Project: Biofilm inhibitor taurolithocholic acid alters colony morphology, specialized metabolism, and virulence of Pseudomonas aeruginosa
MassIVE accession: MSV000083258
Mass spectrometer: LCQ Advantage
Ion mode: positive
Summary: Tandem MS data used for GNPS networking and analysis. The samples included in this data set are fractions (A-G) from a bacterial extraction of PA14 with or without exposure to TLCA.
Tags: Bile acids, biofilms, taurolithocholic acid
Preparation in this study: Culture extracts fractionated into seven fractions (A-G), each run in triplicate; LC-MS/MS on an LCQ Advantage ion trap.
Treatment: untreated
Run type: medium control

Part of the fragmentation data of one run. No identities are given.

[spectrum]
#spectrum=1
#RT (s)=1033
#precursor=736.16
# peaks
• 736.04	100.00
• 377.92	94.75
• 721.91	87.74
• 579.93	71.07
• 619.30	70.89
• 692.15	63.22
• 667.15	45.32
• 220.77	40.31
• 366.58	32.00
• 703.89	31.52
• 384.86	26.57
• 637.37	24.70
• 674.50	23.55
• 225.37	21.86
• 703.08	18.57
• 442.04	13.38

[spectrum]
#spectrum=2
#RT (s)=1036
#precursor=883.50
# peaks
• 883.20	100.00
• 524.42	17.34
• 509.56	17.15
• 852.39	13.19
• 492.81	11.69
• 865.02	10.53
• 867.78	8.96
• 363.94	8.93
• 786.05	8.38
• 728.48	8.17
• 410.51	8.12
• 837.66	7.63
• 579.97	7.56
• 707.45	7.55
• 493.45	6.34
• 397.38	5.97
• 863.23	5.57
• 687.48	4.54

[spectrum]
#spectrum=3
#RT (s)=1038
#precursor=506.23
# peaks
• 502.96	100.00
• 472.99	94.91
• 425.42	76.18
• 431.43	69.17
• 399.97	65.53
• 487.42	60.35
• 259.62	59.04
• 313.24	57.02
• 455.57	56.05
• 476.86	55.61
• 376.97	53.11
• 309.97	42.24
• 420.44	38.11
• 417.87	33.42
• 348.19	31.84
• 439.71	25.59
• 375.75	23.77
• 415.10	23.57

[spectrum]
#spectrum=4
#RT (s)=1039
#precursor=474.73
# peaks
• 352.32	100.00
• 334.53	90.82
• 366.24	82.08
• 380.38	74.22
• 362.69	67.58
• 394.34	57.76
• 474.82	39.14
• 351.54	32.54
• 348.64	30.71
• 379.76	19.01
• 365.14	16.99
• 378.95	16.59
• 316.85	14.97
• 370.03	9.41
• 377.97	9.08
• 347.70	8.47
• 350.56	6.95
• 333.58	5.43

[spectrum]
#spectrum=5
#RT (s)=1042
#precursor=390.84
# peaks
• 148.87	100.00
• 278.65	65.43
• 166.61	41.09
• 260.32	17.96
• 180.51	5.73
• 112.49	4.44
• 277.72	2.11

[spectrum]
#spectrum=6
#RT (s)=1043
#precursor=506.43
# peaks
• 506.04	100.00
• 359.00	94.63
• 486.46	76.46
• 492.68	54.15
• 490.87	44.82
• 380.50	44.36
• 461.83	43.65
• 315.60	37.96
• 248.09	33.54
• 393.84	30.54
• 262.91	23.72
• 460.85	19.87
• 478.05	19.43
• 282.52	19.08
• 500.94	14.61
• 473.88	14.53
• 382.65	13.77
• 438.61	13.07

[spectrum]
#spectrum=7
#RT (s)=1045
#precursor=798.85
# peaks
• 799.21	100.00
• 724.50	49.97
• 740.89	47.25
• 635.82	38.32
• 788.33	38.08
• 769.07	36.26
• 763.07	31.20
• 658.26	30.38
• 738.93	30.28
• 680.65	29.40

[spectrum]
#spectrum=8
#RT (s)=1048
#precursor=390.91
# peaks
• 148.86	100.00
• 278.56	56.74
• 166.63	48.10
• 260.30	17.03
• 180.66	3.47
• 162.99	2.02

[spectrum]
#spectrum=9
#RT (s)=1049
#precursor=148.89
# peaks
• 116.50	100.00
• 148.72	41.92
• 134.44	40.82
• 129.81	7.82
• 72.53	5.92
• 115.11	3.24
• 80.91	2.48
• 92.75	2.31

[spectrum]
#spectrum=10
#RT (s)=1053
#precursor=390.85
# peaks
• 148.86	100.00
• 278.63	76.37
• 166.62	50.59
• 260.32	23.30
• 162.84	3.19
• 180.67	3.06
• 112.70	2.22
• 277.63	2.16

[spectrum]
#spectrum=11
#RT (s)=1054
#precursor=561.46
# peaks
• 561.06	100.00
• 531.27	83.49
• 552.25	80.70
• 510.66	78.20
• 478.29	62.26
• 544.36	49.61
• 448.47	45.82
• 515.02	43.57
• 513.97	39.39
• 350.36	32.76
• 470.79	24.84
• 449.81	23.30
• 481.49	22.96
• 492.82	20.39
• 533.46	20.32
• 366.58	19.03
• 485.93	15.70
• 529.27	15.67

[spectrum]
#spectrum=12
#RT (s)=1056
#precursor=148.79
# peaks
• 116.55	100.00
• 134.62	16.32
• 148.75	15.21
• 115.48	14.76
• 130.76	3.85

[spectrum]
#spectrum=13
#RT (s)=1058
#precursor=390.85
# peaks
• 148.87	100.00
• 278.62	78.17
• 166.66	50.15
• 260.41	14.23
• 162.94	4.19
• 180.76	4.01
• 112.56	3.78
• 259.51	3.43

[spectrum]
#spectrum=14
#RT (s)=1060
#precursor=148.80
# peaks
• 116.55	100.00
• 148.74	20.59
• 134.41	18.77
• 133.56	11.74
• 72.73	5.57
• 101.79	5.22
• 130.24	3.80
• 84.96	2.13

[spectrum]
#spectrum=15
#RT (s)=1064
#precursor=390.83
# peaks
• 148.85	100.00
• 278.62	66.99
• 166.65	49.83
• 260.35	17.16
• 180.68	5.18
• 112.52	4.04

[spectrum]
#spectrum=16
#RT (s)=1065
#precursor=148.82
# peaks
• 116.52	100.00
• 148.79	31.32
• 134.47	25.85
• 102.80	5.06
• 129.70	4.51
• 133.53	2.58
• 120.85	2.10
• 115.72	2.01

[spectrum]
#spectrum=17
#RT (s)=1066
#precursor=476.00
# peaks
• 380.29	100.00
• 394.36	99.34
• 352.36	93.03
• 334.50	92.37
• 362.64	86.45
• 381.37	73.79
• 476.00	69.95
• 379.34	49.67
• 335.56	46.30
• 366.71	45.62
• 353.33	42.35
• 395.34	40.02
• 376.96	34.19
• 348.96	33.58
• 351.34	28.84
• 363.61	21.93
• 367.48	18.10
• 410.57	17.90

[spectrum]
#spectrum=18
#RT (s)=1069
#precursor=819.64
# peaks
• 805.48	100.00
• 267.61	90.22
• 721.08	44.31
• 797.43	40.92
• 334.56	39.75
• 791.27	36.81
• 798.46	33.22
• 770.11	29.68
• 738.94	24.88
• 459.77	24.04
• 507.54	8.75
• 428.68	8.36

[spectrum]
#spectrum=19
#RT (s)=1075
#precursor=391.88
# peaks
• 148.85	100.00
• 278.64	90.77
• 166.64	40.11
• 260.45	28.91
• 259.70	8.06
• 112.50	4.08
• 162.75	3.69
• 279.68	2.71
• 180.70	2.58
• 149.90	2.18
• 277.38	2.08

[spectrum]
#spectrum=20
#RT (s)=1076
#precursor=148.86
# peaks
• 116.57	100.00
• 148.88	25.76
• 134.49	12.83
• 129.66	5.89
• 114.44	4.35
• 146.70	3.33
• 72.65	2.02

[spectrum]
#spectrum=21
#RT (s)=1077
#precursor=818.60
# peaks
• 818.73	100.00
• 760.45	32.28
• 755.36	19.97
• 509.49	16.50
• 444.07	15.56
• 427.71	13.87
• 696.29	12.74
• 786.31	12.49
• 293.05	12.48
• 782.01	11.73
• 798.53	8.28
• 804.69	7.89
• 554.19	7.52
• 602.33	7.37
• 669.88	6.68
• 787.26	6.30
• 763.17	3.60

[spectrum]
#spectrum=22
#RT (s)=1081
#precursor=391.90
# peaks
• 278.61	100.00
• 148.88	94.97
• 166.61	43.82
• 260.48	24.35
• 259.80	10.53
• 279.67	4.87
• 112.50	2.66
• 258.77	2.54
• 277.56	2.19

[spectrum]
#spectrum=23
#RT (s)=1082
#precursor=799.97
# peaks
• 800.13	100.00
• 719.95	28.17
• 656.25	27.34
• 620.97	23.38
• 789.38	17.52
• 480.94	14.36
• 782.02	11.34
• 348.18	11.16
• 408.64	9.83
• 770.28	9.48
• 394.26	9.05
• 667.31	4.76
• 779.11	3.18

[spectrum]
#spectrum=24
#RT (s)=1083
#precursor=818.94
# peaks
• 697.46	100.00
• 587.91	84.81
• 508.04	52.15
• 617.02	49.27
• 402.79	47.55
• 800.21	45.73
• 815.04	40.42
• 677.67	35.38
• 765.93	30.89
• 467.57	28.58
• 598.16	23.98
• 460.22	23.46
• 428.00	21.01
• 649.48	14.81
• 701.10	13.95
• 798.45	9.80
• 672.96	8.87
• 575.04	8.17

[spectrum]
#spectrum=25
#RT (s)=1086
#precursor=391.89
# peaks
• 148.85	100.00
• 278.62	99.80
• 166.70	43.87
• 260.39	37.13
• 259.55	8.04
• 112.49	5.21
• 166.07	5.07
• 149.69	4.43
• 258.65	3.42
• 180.39	3.20
• 279.64	2.25

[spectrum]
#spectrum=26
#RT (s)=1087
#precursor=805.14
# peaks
• 414.02	100.00
• 412.88	70.41
• 805.30	17.57
• 758.95	6.80
• 645.16	6.06
• 548.94	5.91
• 414.97	4.41
• 629.84	2.95
• 756.26	2.63
• 746.33	2.48
• 764.44	2.39
• 757.94	2.03

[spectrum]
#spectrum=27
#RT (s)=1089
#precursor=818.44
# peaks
• 768.45	100.00
• 818.33	72.99
• 699.98	71.43
• 608.41	58.22
• 657.52	57.20
• 528.30	48.76
• 811.27	37.57
• 610.19	31.44
• 561.36	27.98
• 779.57	27.43
• 558.01	25.28
• 282.86	17.72
• 805.35	17.68
• 801.01	17.33
• 737.24	17.24
• 535.06	15.36
• 781.84	11.24
• 693.29	10.02

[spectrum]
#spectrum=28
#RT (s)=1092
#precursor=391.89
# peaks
• 278.67	100.00
• 148.84	98.83
• 166.69	37.52
• 260.40	29.00
• 259.66	6.40
• 112.55	4.10
• 180.46	4.05
• 149.45	3.89
• 258.73	2.79
• 162.89	2.31
• 277.54	2.28

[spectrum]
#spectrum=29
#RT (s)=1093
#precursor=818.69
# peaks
• 770.80	100.00
• 590.14	89.94
• 656.44	89.30
• 818.49	65.65
• 720.80	64.00
• 503.88	62.67
• 689.15	57.99
• 550.39	50.03
• 672.87	45.95
• 623.63	39.06
• 655.27	38.74
• 706.75	26.33
• 746.13	18.28
• 774.08	18.01
• 801.46	16.65
• 635.52	12.58
• 800.64	11.22
• 545.99	10.10

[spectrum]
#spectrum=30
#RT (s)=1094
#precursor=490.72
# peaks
• 378.69	100.00
• 266.63	35.82
• 410.00	17.25
• 350.20	9.63
• 409.02	8.51
• 377.31	7.98
• 348.34	6.34
• 395.43	5.33
• 399.35	5.00
• 265.71	4.76
• 367.97	4.64
• 410.61	4.35
• 302.29	4.25
• 375.98	4.08
• 199.73	4.05
• 392.37	3.86
• 396.22	3.83
• 441.39	3.64

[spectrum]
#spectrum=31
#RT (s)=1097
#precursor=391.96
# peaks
• 278.65	100.00
• 148.91	97.71
• 166.62	48.66
• 260.33	43.02
• 167.71	5.42
• 279.54	5.15
• 162.89	4.27
• 277.80	3.46
• 149.92	2.83
• 111.61	2.45
• 261.16	2.19

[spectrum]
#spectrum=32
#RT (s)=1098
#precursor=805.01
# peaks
• 413.01	100.00
• 413.95	64.06
• 300.69	4.58
• 608.11	4.26
• 484.90	3.43
• 605.95	2.74
• 766.00	2.28

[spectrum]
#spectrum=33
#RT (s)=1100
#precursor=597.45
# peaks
• 541.05	100.00
• 578.81	93.51
• 466.79	74.17
• 417.56	65.43
• 362.16	61.04
• 353.96	40.72
• 580.04	37.40
• 597.11	29.59
• 242.25	25.00
• 594.69	23.97
• 305.30	23.89
• 484.79	23.06
• 479.10	22.85
• 354.84	20.79
• 590.78	17.18
• 383.59	15.12
• 408.02	15.12
• 297.80	14.64

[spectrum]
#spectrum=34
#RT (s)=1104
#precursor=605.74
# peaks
• 549.26	100.00
• 492.94	25.27
• 594.99	15.36
• 425.70	9.95
• 493.69	7.23
• 409.89	6.75
• 369.65	6.49
• 437.28	5.29
• 424.58	5.28
• 465.29	4.08
• 596.09	3.56
• 605.74	3.43
• 418.55	2.62
• 384.28	2.54
• 600.99	2.26
• 297.60	2.08

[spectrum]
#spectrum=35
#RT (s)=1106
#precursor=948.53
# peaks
• 938.96	100.00
• 895.79	75.39
• 775.62	64.55
• 315.63	56.10
• 948.29	55.18
• 911.96	46.88
• 681.36	41.06
• 823.39	36.06
• 571.34	32.30
• 549.23	30.66
• 817.70	29.69
• 856.01	29.32
• 558.27	25.27
• 889.22	25.27
• 902.62	24.44
• 830.06	23.39
• 934.13	11.95
• 790.14	11.68

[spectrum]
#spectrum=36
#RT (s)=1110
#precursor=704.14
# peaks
• 703.82	100.00
• 272.80	50.88
• 685.95	33.94
• 575.87	26.29
• 702.37	22.88
• 509.02	22.62
• 625.69	20.17
• 594.66	18.01
• 671.99	16.99
• 551.54	16.49
• 327.81	15.06
• 591.41	14.34
• 675.33	14.17
• 592.03	13.65
• 337.26	11.88
• 676.87	9.63
• 646.96	7.70
• 438.13	5.12

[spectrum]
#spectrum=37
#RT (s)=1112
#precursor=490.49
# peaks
• 378.64	100.00
• 266.58	79.05
• 410.35	20.48
• 417.18	18.84
• 490.73	9.44
• 349.24	8.69
• 298.06	7.75
• 398.04	7.62
• 377.98	7.53
• 350.55	7.23
• 424.84	6.03
• 454.10	5.61
• 444.84	5.57
• 460.36	5.47
• 465.86	4.63
• 365.63	4.33
• 408.94	4.20
• 474.87	4.13

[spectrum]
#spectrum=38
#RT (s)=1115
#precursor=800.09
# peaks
• 800.01	100.00
• 323.72	36.43
• 483.19	29.00
• 333.04	21.02
• 604.58	15.52
• 768.19	15.37
• 781.02	13.62
• 703.05	12.55
• 687.21	12.45
• 766.94	10.49
• 328.29	10.02
• 440.53	9.91
• 778.26	6.60

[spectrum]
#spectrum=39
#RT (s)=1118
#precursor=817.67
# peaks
• 598.66	100.00
• 621.98	89.84
• 808.77	56.59
• 770.81	40.65
• 349.44	40.33
• 786.98	37.57
• 726.74	29.49
• 564.10	27.66
• 817.95	21.74
• 570.88	19.20
• 426.88	18.97
• 474.67	18.91
• 800.64	18.84
• 762.93	18.19
• 260.69	12.24
• 413.10	10.31
• 649.69	8.76
• 650.88	2.84

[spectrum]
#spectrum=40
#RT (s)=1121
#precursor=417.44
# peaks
• 378.73	100.00
• 380.81	97.79
• 304.91	96.37
• 305.69	95.10
• 311.23	91.08
• 388.58	69.41
• 408.25	67.11
• 320.67	34.12
• 265.18	27.25
• 248.79	22.05
• 224.55	20.06
• 396.77	17.17
• 389.51	16.75
• 401.86	14.33
• 352.89	10.11

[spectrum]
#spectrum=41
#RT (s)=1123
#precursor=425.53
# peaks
• 416.98	100.00
• 350.75	70.70
• 404.42	48.84
• 407.70	44.97
• 411.37	43.09
• 415.92	22.85
• 313.03	22.70
• 312.17	15.87
• 330.55	14.36
• 315.87	13.95
• 368.62	13.93
• 146.35	12.78
• 282.09	11.97

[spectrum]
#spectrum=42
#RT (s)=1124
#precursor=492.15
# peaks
• 379.63	100.00
• 396.69	91.78
• 378.75	85.94
• 356.16	53.19
• 266.50	50.88
• 491.96	42.78
• 411.25	40.98
• 410.23	39.13
• 366.38	38.92
• 408.97	34.89
• 428.88	32.97
• 449.15	30.78
• 417.41	30.41
• 361.35	28.90
• 267.37	26.46
• 193.38	25.96
• 477.24	25.60
• 334.06	23.35

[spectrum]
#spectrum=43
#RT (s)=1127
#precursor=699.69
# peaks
• 231.04	100.00
• 503.81	82.04
• 505.99	61.65
• 609.67	61.37
• 514.77	47.61
• 588.21	38.93
• 448.07	36.61
• 489.15	32.09
• 496.09	31.15
• 468.70	25.38
• 636.72	23.80
• 583.90	23.46
• 443.77	21.69
• 562.83	19.93
• 622.48	14.85
• 653.61	5.50

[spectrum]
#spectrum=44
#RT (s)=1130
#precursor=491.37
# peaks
• 378.67	100.00
• 266.52	42.53
• 410.17	16.38
• 267.47	16.02
• 379.72	14.28
• 409.28	9.98
• 254.12	8.22
• 366.49	6.88
• 411.25	6.72
• 407.43	6.52
• 396.36	5.75
• 491.67	5.49
• 449.98	5.32
• 299.55	4.57
• 444.70	4.32
• 334.30	4.28
• 370.75	4.19
• 350.41	4.05

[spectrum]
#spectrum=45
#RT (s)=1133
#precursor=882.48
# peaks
• 882.12	100.00
• 523.56	9.06
• 708.14	7.23
• 707.35	6.10
• 334.65	4.32
• 825.38	3.22
• 800.89	3.03
• 853.13	3.03
• 581.82	2.61
• 590.13	2.44
• 348.50	2.40
• 509.17	2.30
• 490.93	2.26
• 491.79	2.06
• 798.79	2.01
• 522.63	1.92
• 492.99	1.75
• 501.61	1.71

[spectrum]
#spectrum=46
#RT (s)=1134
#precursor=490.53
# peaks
• 378.68	100.00
• 266.53	25.76
• 393.05	11.27
• 377.82	8.66
• 248.57	8.59
• 416.66	7.83
• 409.38	7.68
• 402.18	7.22
• 265.79	6.31
• 298.34	6.09
• 425.56	5.07
• 396.50	4.44
• 280.26	3.75
• 458.53	3.26
• 365.48	3.19
• 316.46	2.96
• 397.96	2.94
• 352.18	2.77

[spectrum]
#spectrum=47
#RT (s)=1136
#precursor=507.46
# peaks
• 478.78	100.00
• 448.33	82.92
• 337.57	78.62
• 311.64	71.65
• 387.30	69.76
• 427.32	60.39
• 370.08	53.05
• 361.17	50.46
• 477.64	50.18
• 367.97	48.61
• 403.05	47.88
• 434.11	45.78
• 335.45	43.79
• 464.11	41.44
• 450.21	41.39
• 462.03	41.25
• 393.51	38.97
• 461.06	37.70

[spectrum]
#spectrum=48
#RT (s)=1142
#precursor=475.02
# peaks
• 380.16	100.00
• 352.30	79.98
• 366.25	79.64
• 334.55	69.14
• 394.31	59.62
• 474.89	55.37
• 362.75	50.00
• 348.56	30.66
• 351.10	16.80
• 365.34	16.36
• 316.87	15.88
• 333.82	9.75
• 350.19	7.68
• 378.45	7.48
• 379.05	6.87
• 364.58	6.38
• 392.78	5.53
• 332.63	4.20

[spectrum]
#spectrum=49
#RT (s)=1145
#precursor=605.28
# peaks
• 549.10	100.00
• 493.14	65.72
• 605.09	26.37
• 425.27	20.52
• 594.89	15.61
• 369.07	8.91
• 436.72	8.62
• 361.60	4.29
• 539.22	3.92
• 483.79	3.24
• 550.02	3.12
• 595.90	3.00
• 441.58	2.95
• 369.90	2.60
• 542.58	2.60
• 353.72	2.58
• 474.76	2.51
• 313.48	2.44

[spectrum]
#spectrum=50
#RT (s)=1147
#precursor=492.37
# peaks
• 411.59	100.00
• 380.80	91.41
• 379.67	71.14
• 412.58	58.11
• 364.52	52.83
• 397.12	44.65
• 365.90	34.50
• 398.24	33.06
• 478.12	30.76
• 268.58	29.27
• 417.69	28.10
• 362.72	27.20
• 352.22	26.73
• 410.91	26.73
• 286.14	24.04
• 267.66	22.41
• 426.24	19.98
• 311.55	19.81

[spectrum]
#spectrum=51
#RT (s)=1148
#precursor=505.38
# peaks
• 505.28	100.00
• 454.17	75.24
• 448.67	69.58
• 440.76	65.58
• 332.83	52.15
• 460.20	40.60
• 428.15	35.74
• 473.99	33.94
• 249.53	30.96
• 366.11	27.00
• 313.05	21.06
• 454.86	18.35
• 392.82	3.83

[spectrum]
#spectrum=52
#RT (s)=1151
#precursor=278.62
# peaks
• 204.36	100.00
• 166.68	51.90
• 250.96	30.13
• 162.66	21.28
• 222.75	17.90
• 149.22	12.44
• 260.63	8.15
• 80.71	6.86
• 278.64	6.51
• 246.58	4.98
• 232.51	3.60

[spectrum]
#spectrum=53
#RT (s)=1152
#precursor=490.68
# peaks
• 378.62	100.00
• 266.63	73.44
• 480.46	22.31
• 280.58	22.28
• 409.51	17.79
• 410.16	16.81
• 350.54	15.09
• 284.09	13.23
• 236.51	12.24
• 334.29	8.01
• 404.50	7.45
• 265.49	7.43
• 361.35	7.24
• 414.37	6.34
• 276.16	6.23
• 458.09	5.99
• 439.08	5.40
• 396.29	5.14

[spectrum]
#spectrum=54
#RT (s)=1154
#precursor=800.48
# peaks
• 764.76	100.00
• 736.11	89.61
• 604.77	89.33
• 457.84	45.94
• 510.19	43.67
• 631.73	41.37
• 786.40	28.59
• 642.81	21.83
• 771.11	13.80
• 798.82	7.18

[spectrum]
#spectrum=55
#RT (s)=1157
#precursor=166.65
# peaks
• 148.57	100.00
• 134.54	54.64
• 119.78	50.83
• 133.52	32.20
• 166.56	29.00
• 152.26	19.20
• 82.64	8.34
• 162.74	7.35
• 150.38	6.69
• 151.10	6.16
• 132.71	5.64
• 135.73	4.35

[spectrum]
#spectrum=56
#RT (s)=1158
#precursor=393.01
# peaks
• 148.90	100.00
• 279.70	87.45
• 278.70	77.49
• 149.87	62.79
• 166.68	58.64
• 261.43	42.43
• 167.68	34.86
• 260.38	34.47
• 162.91	10.14
• 280.60	7.97
• 150.91	6.02
• 168.62	5.52
• 393.11	5.03
• 385.63	4.97
• 262.25	3.83
• 113.30	3.41
• 180.56	3.20
• 258.93	3.11

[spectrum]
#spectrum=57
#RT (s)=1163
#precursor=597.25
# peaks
• 596.93	100.00
• 578.79	94.09
• 540.91	60.84
• 484.76	57.71
• 354.55	50.00
• 305.55	44.09
• 297.85	43.21
• 361.55	35.55
• 250.11	29.61
• 279.57	27.29
• 278.54	24.16
• 467.57	21.68
• 594.18	19.35
• 482.36	16.97
• 541.83	15.17
• 592.45	14.90
• 498.36	14.38
• 493.42	12.83

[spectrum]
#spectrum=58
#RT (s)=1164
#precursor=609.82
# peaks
• 354.72	100.00
• 370.67	14.78
• 284.41	13.98
• 298.39	12.88
• 565.34	12.88
• 386.18	11.52
• 610.21	11.39
• 441.39	8.36
• 591.06	7.80
• 268.83	5.59
• 281.14	4.69
• 372.52	4.22
• 538.74	4.06
• 530.48	3.75
• 238.61	3.52
• 384.53	3.31
• 418.02	3.11
• 480.24	3.04

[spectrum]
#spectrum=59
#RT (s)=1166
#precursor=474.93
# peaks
• 352.34	100.00
• 334.55	83.64
• 380.18	67.38
• 394.24	64.11
• 366.35	50.39
• 474.91	36.99
• 362.78	34.64
• 365.36	26.03
• 348.69	25.39
• 351.52	22.67
• 316.78	9.92
• 350.60	8.95
• 379.41	5.97
• 361.74	5.72
• 370.09	5.29
• 378.50	5.25
• 407.01	4.27
• 333.79	4.14

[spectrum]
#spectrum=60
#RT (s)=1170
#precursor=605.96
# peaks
• 549.36	100.00
• 493.10	45.02
• 425.43	19.90
• 595.82	17.02
• 605.94	10.96
• 494.04	10.77
• 362.40	6.66
• 465.83	6.33
• 420.56	5.46
• 409.86	5.00
• 427.56	4.67
• 594.82	4.63
• 550.23	4.17
• 418.66	3.54
• 534.02	3.40
• 495.31	2.76
• 426.23	2.68
• 304.33	2.33

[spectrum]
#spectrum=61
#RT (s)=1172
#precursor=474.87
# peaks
• 352.33	100.00
• 380.20	84.33
• 334.51	82.71
• 394.32	49.44
• 366.35	48.97
• 362.73	35.74
• 474.88	29.81
• 348.63	22.09
• 365.23	13.70
• 351.38	10.93
• 379.16	9.67
• 316.91	6.34
• 378.32	5.82
• 393.14	5.53
• 363.70	4.27
• 372.66	3.96
• 350.77	3.85
• 346.15	3.69

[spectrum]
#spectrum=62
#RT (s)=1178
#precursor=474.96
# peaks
• 352.25	100.00
• 334.46	80.08
• 380.36	78.47
• 394.28	67.68
• 474.85	62.01
• 366.19	52.34
• 362.81	45.21
• 348.64	32.10
• 379.68	26.44
• 316.68	16.88
• 350.98	16.14
• 378.68	14.90
• 365.16	13.73
• 392.20	9.14
• 346.26	8.54
• 250.57	7.45
• 391.16	5.83
• 360.81	4.45

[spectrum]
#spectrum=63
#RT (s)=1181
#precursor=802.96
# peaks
• 779.16	100.00
• 645.32	95.01
• 703.52	82.69
• 801.16	79.39
• 698.15	51.58
• 788.14	48.61
• 435.89	40.60
• 475.01	36.19
• 737.26	30.13
• 731.80	23.39

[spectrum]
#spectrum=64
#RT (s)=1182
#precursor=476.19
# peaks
• 475.83	100.00
• 353.15	96.17
• 380.80	81.87
• 334.37	71.27
• 335.56	67.20
• 395.45	61.90
• 362.81	60.19
• 367.23	58.35
• 379.90	57.70
• 394.26	51.96
• 363.68	51.14
• 381.54	39.57
• 352.14	34.13
• 351.33	29.24
• 349.70	28.75
• 365.89	28.02
• 467.30	17.77
• 348.57	16.97

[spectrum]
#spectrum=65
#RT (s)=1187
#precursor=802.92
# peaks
• 637.00	100.00
• 803.02	80.47
• 669.23	39.62
• 700.90	30.42
• 606.92	28.26
• 475.03	24.10
• 707.76	24.07
• 674.63	20.68
• 738.98	18.59
• 616.25	16.79
• 756.21	14.82
• 687.86	13.25
• 788.08	10.13
• 690.84	4.88

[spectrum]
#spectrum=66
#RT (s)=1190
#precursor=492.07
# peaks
• 378.77	100.00
• 379.79	38.52
• 266.52	29.65
• 411.48	28.51
• 354.31	25.06
• 352.07	17.98
• 491.96	15.73
• 485.67	13.10
• 418.17	12.89
• 334.37	12.22
• 434.69	12.03
• 350.30	10.34
• 410.49	9.19
• 428.93	8.67
• 394.57	8.12
• 406.67	7.65
• 248.89	7.41
• 267.57	7.29

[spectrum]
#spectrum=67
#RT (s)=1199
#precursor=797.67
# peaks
• 782.13	100.00
• 716.49	69.62
• 780.79	66.48
• 746.74	64.17
• 737.34	58.22
• 681.63	36.87
• 760.65	18.39
• 727.43	17.62

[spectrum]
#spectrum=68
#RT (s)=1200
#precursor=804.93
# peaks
• 413.96	100.00
• 413.00	93.02
• 804.68	12.78
• 608.67	6.20
• 767.24	5.17
• 430.51	4.15
• 609.83	3.60
• 773.14	3.59
• 786.25	3.06
• 523.81	2.26
• 508.96	2.11
• 475.07	2.01

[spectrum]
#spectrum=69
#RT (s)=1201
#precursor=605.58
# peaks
• 549.05	100.00
• 492.97	34.40
• 425.60	25.71
• 549.68	22.14
• 493.60	18.43
• 594.85	17.58
• 595.88	6.38
• 381.69	3.61
• 426.34	3.05
• 384.95	2.99
• 418.78	2.82
• 464.50	2.58
• 313.76	2.46
• 410.11	2.42
• 483.05	2.35
• 368.84	2.29
• 463.69	2.14
• 557.53	2.12

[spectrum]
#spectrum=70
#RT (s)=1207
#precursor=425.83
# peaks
• 325.84	100.00
• 363.61	57.86
• 425.89	45.46
• 370.21	33.15
• 149.08	24.65
• 262.77	22.89
• 397.82	11.88
• 374.87	10.55
• 420.27	8.56

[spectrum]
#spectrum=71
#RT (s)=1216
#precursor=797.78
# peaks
• 797.78	100.00
• 514.42	27.81
• 639.30	17.13
• 602.22	14.07
• 773.36	13.62
• 754.01	13.24
• 654.41	11.79
• 678.12	9.06
• 770.71	7.18
• 660.89	3.64
• 762.18	2.89

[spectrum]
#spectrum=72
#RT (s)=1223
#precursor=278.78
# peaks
• 148.89	100.00
• 204.57	59.52
• 278.84	43.73
• 166.64	37.99
• 264.55	29.96
• 250.64	15.84
• 80.85	14.28
• 232.48	13.93
• 234.34	11.40
• 207.01	11.31
• 260.35	6.59
• 203.83	6.39
• 246.72	5.01

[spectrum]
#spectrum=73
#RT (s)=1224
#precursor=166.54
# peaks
• 148.88	100.00
• 134.60	58.96
• 166.82	57.15
• 120.66	50.53
• 119.90	48.90
• 133.70	37.09
• 152.50	18.42
• 151.74	11.78
• 101.92	10.30
• 150.38	7.97
• 104.57	7.61
• 130.68	6.73

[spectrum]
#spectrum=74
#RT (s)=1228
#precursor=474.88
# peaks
• 380.22	100.00
• 352.25	98.58
• 334.55	89.16
• 366.23	87.65
• 394.37	74.02
• 474.93	52.69
• 362.74	52.29
• 348.75	27.34
• 316.89	15.71
• 351.17	12.45
• 393.29	11.29
• 365.11	9.68
• 333.73	6.73
• 378.59	6.11
• 425.53	5.02
• 350.04	4.83
• 379.29	4.60
• 363.65	4.39
